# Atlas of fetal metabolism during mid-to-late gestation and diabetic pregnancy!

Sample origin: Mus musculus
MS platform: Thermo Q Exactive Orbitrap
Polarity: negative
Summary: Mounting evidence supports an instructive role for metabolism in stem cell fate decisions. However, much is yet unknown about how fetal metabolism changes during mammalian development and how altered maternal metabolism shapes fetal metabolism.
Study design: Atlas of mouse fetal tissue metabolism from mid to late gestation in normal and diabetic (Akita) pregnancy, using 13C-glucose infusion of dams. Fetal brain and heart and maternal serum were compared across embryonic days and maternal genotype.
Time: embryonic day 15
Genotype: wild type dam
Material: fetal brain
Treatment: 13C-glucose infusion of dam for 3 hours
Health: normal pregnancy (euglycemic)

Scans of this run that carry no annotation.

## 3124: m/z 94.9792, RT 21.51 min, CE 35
76.9685 (100)
94.9791 (68)

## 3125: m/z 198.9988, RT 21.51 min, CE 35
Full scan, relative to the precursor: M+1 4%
128.9954 (100)
68.9943 (27)
58.9924 (22)
154.9582 (16)
146.9861 (15)
78.9575 (5)
180.9557 (2)

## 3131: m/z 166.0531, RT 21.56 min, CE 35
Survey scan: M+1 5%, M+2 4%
166.0530 (100)
79.9559 (35)
68.9943 (10)
122.9661 (4)
140.9765 (3)
80.9637 (3)
60.9918 (1)
122.0315 (1)

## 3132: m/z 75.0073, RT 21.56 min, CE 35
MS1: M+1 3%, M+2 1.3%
75.0073 (100)
72.9915 (5)
69.8176 (3)

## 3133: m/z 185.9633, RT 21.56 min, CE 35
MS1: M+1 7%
125.0959 (100)
115.9601 (68)
114.9568 (43)
51.0670 (29)

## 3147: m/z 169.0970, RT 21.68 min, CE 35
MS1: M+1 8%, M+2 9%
169.0970 (100)
142.1225 (9)
125.0955 (7)
71.0125 (7)
66.8962 (6)
92.9959 (6)
58.0479 (6)

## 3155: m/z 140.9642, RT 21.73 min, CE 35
74.9923 (100)
75.9930 (5)
56.9944 (3)
60.9918 (2)

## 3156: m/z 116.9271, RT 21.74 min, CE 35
116.9271 (100)
60.9917 (63)
72.9683 (27)
73.0280 (23)
99.9243 (17)
74.9921 (6)
59.0125 (3)

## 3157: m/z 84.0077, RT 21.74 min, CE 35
65.6282 (100)
54.7105 (87)

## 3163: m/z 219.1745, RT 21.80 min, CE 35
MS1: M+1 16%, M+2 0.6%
219.1746 (100)
219.2587 (1)
219.1320 (1)
219.0789 (1)

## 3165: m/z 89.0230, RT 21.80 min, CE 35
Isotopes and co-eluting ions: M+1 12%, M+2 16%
89.0230 (100)
59.0124 (3)
56.6854 (2)
53.8848 (2)
63.5733 (2)

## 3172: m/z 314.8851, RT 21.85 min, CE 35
296.8742 (100)
314.8843 (67)
274.8921 (7)
292.0080 (6)
100.9941 (5)
159.8165 (5)

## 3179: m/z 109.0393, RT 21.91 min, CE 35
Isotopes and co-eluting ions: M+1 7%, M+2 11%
68.0131 (100)
101.1401 (92)
64.0268 (82)

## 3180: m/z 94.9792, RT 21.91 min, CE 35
76.9686 (100)
94.9792 (67)

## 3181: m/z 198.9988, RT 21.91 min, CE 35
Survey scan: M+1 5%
128.9954 (100)
68.9943 (30)
58.9924 (22)
154.9584 (15)
146.9863 (15)
78.9579 (5)
154.9467 (3)
180.9561 (3)
130.9917 (3)

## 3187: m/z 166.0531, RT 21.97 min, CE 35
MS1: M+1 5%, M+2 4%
166.0530 (100)
79.9559 (37)
68.9943 (10)
122.9661 (4)
80.9637 (3)
140.9767 (3)
60.9917 (2)

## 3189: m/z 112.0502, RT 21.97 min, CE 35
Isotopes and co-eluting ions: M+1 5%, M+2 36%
112.0502 (100)
68.9943 (33)
69.0329 (5)
74.9789 (5)

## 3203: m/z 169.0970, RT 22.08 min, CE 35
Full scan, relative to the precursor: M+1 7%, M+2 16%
169.0970 (100)
142.1224 (13)
125.0955 (10)
94.9918 (10)
71.0123 (8)
82.9851 (6)
65.0167 (6)
51.0230 (5)

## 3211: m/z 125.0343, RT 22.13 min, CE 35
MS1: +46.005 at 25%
125.0344 (100)
81.4753 (58)
111.3253 (55)
56.6715 (46)
59.4151 (43)
61.7484 (40)

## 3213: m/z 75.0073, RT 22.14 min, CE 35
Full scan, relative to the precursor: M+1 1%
75.0073 (100)
73.0279 (3)
53.8582 (2)
58.8263 (2)
69.7888 (2)

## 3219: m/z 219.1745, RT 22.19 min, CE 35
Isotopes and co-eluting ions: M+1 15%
219.1746 (100)
78.9574 (1)

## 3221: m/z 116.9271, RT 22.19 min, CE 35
116.9271 (100)
60.9917 (56)
72.9683 (29)
73.0280 (24)
99.9243 (17)
74.9922 (6)
64.0106 (3)
59.0124 (3)
109.0736 (3)

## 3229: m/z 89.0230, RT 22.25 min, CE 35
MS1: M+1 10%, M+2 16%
89.0230 (100)
59.0125 (4)

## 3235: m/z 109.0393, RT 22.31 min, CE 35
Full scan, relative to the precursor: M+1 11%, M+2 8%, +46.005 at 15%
68.0126 (100)
58.0284 (93)
62.9749 (73)
52.9478 (65)

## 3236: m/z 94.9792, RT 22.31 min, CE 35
76.9686 (100)
94.9792 (70)

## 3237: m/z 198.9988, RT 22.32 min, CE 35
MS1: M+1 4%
128.9954 (100)
68.9943 (27)
58.9924 (23)
146.9864 (19)
154.9585 (14)
78.9575 (7)
130.9911 (3)
180.9555 (2)
128.9542 (2)

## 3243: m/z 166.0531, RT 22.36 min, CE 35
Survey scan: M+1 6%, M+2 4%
166.0530 (100)
79.9559 (35)
68.9943 (9)
122.9663 (5)
140.9765 (3)
80.9637 (3)
60.9916 (2)
122.0313 (1)

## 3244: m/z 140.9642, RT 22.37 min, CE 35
74.9923 (100)
75.9931 (8)
56.9944 (6)
117.0394 (3)
140.9640 (3)
60.9919 (2)

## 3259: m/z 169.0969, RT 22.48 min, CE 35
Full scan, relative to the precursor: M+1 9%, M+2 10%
169.0970 (100)
150.9374 (17)
125.0967 (10)
71.0125 (10)
94.9916 (8)
70.0983 (7)
146.0550 (7)

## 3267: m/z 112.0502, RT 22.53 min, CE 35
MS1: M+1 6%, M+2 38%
112.0501 (100)
68.9943 (32)
91.2451 (5)
85.4917 (5)
91.4170 (5)

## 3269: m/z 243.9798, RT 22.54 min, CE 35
60.0077 (100)
179.0266 (6)
146.1652 (6)
111.8819 (5)
128.8960 (5)
118.9109 (5)
50.0437 (4)

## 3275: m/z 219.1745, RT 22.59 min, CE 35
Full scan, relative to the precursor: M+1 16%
219.1746 (100)
219.2594 (1)
219.2194 (1)
219.1400 (1)
219.1007 (1)
219.0785 (1)

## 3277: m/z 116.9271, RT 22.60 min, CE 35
116.9271 (100)
60.9917 (66)
73.0281 (33)
72.9684 (27)
99.9244 (18)
74.9923 (7)
59.0124 (5)
90.9698 (4)
111.9749 (3)
54.9756 (2)

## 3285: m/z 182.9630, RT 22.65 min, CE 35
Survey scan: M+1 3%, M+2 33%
112.9598 (100)
182.9625 (6)
112.9842 (4)
113.9628 (4)
111.0573 (3)
96.9255 (2)

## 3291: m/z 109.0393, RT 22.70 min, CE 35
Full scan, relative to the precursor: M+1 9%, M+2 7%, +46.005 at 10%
68.0129 (100)
95.3539 (84)
104.2050 (79)
93.2020 (68)
60.7895 (68)

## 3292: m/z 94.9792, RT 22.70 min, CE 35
76.9686 (100)
94.9792 (64)

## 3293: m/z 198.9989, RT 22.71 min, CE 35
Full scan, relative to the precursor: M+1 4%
128.9955 (100)
68.9943 (25)
58.9924 (20)
146.9863 (14)
154.9586 (6)
78.9575 (5)
129.0334 (2)

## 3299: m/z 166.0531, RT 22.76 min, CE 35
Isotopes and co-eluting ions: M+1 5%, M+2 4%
166.0530 (100)
79.9559 (37)
68.9943 (7)
122.9661 (4)
80.9637 (3)
140.9764 (2)
60.9916 (2)

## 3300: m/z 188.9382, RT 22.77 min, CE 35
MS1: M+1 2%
188.9382 (100)
56.9944 (56)
114.9632 (13)
59.9839 (11)
148.9607 (5)
93.0000 (5)
162.9587 (4)
171.1201 (3)
74.9894 (3)

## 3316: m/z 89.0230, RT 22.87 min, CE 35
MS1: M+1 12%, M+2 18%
89.0230 (100)
71.0123 (5)
73.0101 (3)
68.0034 (3)

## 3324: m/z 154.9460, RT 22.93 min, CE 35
154.9460 (100)
94.8675 (3)
70.9971 (2)

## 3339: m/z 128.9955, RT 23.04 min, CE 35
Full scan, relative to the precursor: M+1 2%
128.9955 (100)
58.9925 (79)
68.9943 (63)
85.0280 (12)
65.9248 (2)
67.0176 (2)

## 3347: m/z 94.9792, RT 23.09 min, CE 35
76.9686 (100)
94.9791 (46)

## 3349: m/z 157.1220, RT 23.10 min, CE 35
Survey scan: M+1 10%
157.1221 (100)
90.9700 (19)
113.0594 (9)
134.9716 (4)
137.0963 (3)
87.0259 (3)
99.0469 (2)

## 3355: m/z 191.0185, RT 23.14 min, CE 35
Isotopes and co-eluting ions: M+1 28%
87.0073 (100)
111.0074 (81)
85.0284 (28)
112.0107 (16)
57.0335 (10)
73.0284 (8)
96.8621 (7)

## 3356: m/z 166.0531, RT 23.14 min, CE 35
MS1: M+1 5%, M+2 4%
166.0529 (100)
79.9558 (35)
68.9943 (7)
80.9636 (3)
122.9659 (2)

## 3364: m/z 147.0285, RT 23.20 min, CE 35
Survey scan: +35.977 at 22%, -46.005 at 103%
147.0279 (100)
87.0075 (57)
103.0584 (40)
96.0614 (38)

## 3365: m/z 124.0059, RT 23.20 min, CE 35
124.0062 (100)
79.9558 (63)
62.0083 (17)

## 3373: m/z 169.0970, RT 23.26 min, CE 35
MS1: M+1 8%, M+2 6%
169.0970 (100)
71.0124 (6)
125.0959 (6)
102.0343 (4)
100.0494 (3)

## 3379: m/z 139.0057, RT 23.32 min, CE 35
113.9335 (100)
78.9576 (90)
73.0280 (22)
74.9922 (12)
71.0289 (11)

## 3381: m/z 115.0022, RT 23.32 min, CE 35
71.0124 (100)
71.0487 (14)
115.0021 (13)
68.9943 (12)
72.0154 (7)
